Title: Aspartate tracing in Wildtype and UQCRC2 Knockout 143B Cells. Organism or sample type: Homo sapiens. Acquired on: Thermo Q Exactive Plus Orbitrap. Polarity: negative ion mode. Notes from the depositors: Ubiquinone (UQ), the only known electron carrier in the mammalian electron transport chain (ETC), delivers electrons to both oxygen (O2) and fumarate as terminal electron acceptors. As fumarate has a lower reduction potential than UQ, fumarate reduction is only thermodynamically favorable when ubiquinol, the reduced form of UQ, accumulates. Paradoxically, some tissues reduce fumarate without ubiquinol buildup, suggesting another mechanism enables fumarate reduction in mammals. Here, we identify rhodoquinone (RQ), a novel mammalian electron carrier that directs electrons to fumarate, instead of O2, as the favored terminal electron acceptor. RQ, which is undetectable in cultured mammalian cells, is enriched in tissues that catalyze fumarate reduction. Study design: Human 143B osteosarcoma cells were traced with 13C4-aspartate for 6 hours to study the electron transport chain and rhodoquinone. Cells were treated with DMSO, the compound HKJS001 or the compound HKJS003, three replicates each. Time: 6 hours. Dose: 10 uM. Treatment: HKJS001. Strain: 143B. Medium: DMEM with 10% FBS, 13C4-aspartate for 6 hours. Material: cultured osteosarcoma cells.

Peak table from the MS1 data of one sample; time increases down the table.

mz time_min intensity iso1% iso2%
84.008 9.98 4.3e4 - -
406.034 9.98 4.2e4 - -
108.020 9.98 4.0e4 - -
181.086 9.98 3.4e4 - -
157.112 9.98 2.9e4 - -
308.098 9.98 2.8e4 - -
254.936 9.98 2.7e4 - -
90.026 9.98 2.7e4 - -
275.021 9.98 2.3e5 13 5
338.988 9.98 5.5e4 - -
495.182 9.98 3.9e4 - -
182.996 10.00 1.6e5 - -
426.022 10.00 1.3e5 - -
125.899 10.00 8.6e4 - -
279.035 10.00 7.7e4 - -
331.947 10.00 7.3e4 - -
157.115 10.00 7.0e4 - -
274.025 10.00 6.7e4 - -
163.024 10.00 5.8e4 - -
100.039 10.00 4.4e4 - -
167.106 10.00 4.2e4 - -
105.033 10.00 4.0e4 - -
274.141 10.00 3.0e4 - -
481.166 10.00 2.8e4 - -
392.903 10.00 2.6e4 - -
141.091 10.03 2.1e5 - -
238.976 10.03 1.1e5 - -
723.911 10.03 8.1e4 34 -
127.002 10.03 6.1e4 - -
308.991 10.03 3.9e4 - -
90.932 10.03 3.3e4 - -
187.106 10.03 2.6e4 - -
242.990 10.03 2.4e4 - -
132.055 10.05 1.5e5 - -
83.024 10.05 1.1e5 - -
163.061 10.05 6.7e4 - -
118.012 10.05 6.1e4 - -
92.024 10.05 5.5e4 - -
141.018 10.05 4.7e4 - -
219.014 10.05 4.6e4 - -
